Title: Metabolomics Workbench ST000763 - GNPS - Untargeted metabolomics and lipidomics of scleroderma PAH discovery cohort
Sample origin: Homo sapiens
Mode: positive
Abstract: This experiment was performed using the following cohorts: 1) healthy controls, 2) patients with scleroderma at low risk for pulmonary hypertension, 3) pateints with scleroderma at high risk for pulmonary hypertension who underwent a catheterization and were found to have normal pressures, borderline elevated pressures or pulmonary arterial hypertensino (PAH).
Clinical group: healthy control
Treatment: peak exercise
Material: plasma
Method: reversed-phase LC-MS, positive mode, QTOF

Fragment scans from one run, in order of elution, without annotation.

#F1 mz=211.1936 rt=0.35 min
MZ                 Relative intensity
=====================================
88.1095            1000
151.0686           167
165.0838           120
169.0960           24
193.0774           155

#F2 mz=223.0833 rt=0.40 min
MZ                 Relative intensity
=====================================
119.0871           22
121.0262           43
121.0644           13
139.0424           17
140.9319           32
149.0227           428
152.0405           11
153.0476           11
163.0784           16
167.0327           17
177.0542           22
181.0864           188
188.0711           12
205.0849           13
223.0857           1000

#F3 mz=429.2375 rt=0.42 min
MZ                 Relative intensity
=====================================
136.9425           20
138.9781           11
166.9497           40
173.0774           13
218.9408           13
248.9583           11
265.0448           18
265.0694           15
278.9559           15
330.9572           36
331.0783           38
331.1395           16
331.2077           26
346.9801           22
347.0901           17
347.1194           20
358.2703           11
367.0337           18
369.0197           12
369.0809           34
369.1700           14
429.2369           1000

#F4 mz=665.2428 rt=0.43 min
MZ                 Relative intensity
=====================================
188.0702           38
269.1320           43
279.1463           32
299.1324           31
315.0932           53
315.1305           165
333.1097           84
385.1142           37
409.1595           648
425.1364           425
427.1347           100
443.1432           90
461.1523           52
511.2115           30
529.2053           138
583.1301           44
587.2000           65
605.2270           48
605.2480           58
629.2274           164
647.2297           189
665.2454           1000

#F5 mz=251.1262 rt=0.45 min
MZ                 Relative intensity
=====================================
59.0518            81
91.0554            20
102.1200           32
107.0834           38
117.0924           27
133.0627           48
135.0429           87
139.0408           76
149.0232           152
149.0586           28
151.0754           22
153.0536           136
177.0537           42
191.0988           44
193.0801           25
195.1113           25
205.0784           20
205.1208           28
209.1160           1000
215.1480           21
223.1332           26
251.1232           944

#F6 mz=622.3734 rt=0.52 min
MZ                 Relative intensity
=====================================
208.1426           16
219.1738           759
387.1795           135
404.2093           42
409.1675           16
622.3730           1000

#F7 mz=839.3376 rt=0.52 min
MZ                 Relative intensity
=====================================
425.1355           316
453.1664           1000
839.3376           134

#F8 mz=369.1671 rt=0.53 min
MZ                 Relative intensity
=====================================
55.0579            10
79.0553            47
85.0270            24
88.1118            260
102.1289           99
105.0714           410
119.0533           57
133.0651           75
135.0833           15
151.0784           16
191.0697           73
197.1299           166
235.1126           20
287.1289           156
308.9586           138
309.1720           69
327.0845           95
333.2440           72
352.2294           111
352.2438           262
352.2701           25
369.1702           1000

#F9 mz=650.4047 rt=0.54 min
MZ                 Relative intensity
=====================================
119.0856           56
203.1418           16
219.1740           661
281.1387           17
415.2106           229
432.2353           58
437.1884           14
650.4019           1000

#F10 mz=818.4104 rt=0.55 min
MZ                 Relative intensity
=====================================
119.0858           109
135.0802           30
267.1221           21
281.1378           59
387.1799           278
404.2065           170
415.2107           1000
432.2373           507
818.4090           251

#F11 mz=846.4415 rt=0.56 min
MZ                 Relative intensity
=====================================
119.0857           141
135.0806           67
281.1384           151
295.1181           56
397.2011           56
415.2099           1000
432.2365           497
846.4379           170

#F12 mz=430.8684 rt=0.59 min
MZ                 Relative intensity
=====================================
105.0710           54
119.0850           59
129.0571           56
133.0650           1000
135.0806           23
279.1212           235
297.1341           844
395.2851           57
396.1870           65
413.1902           73
414.1929           104
415.2075           33
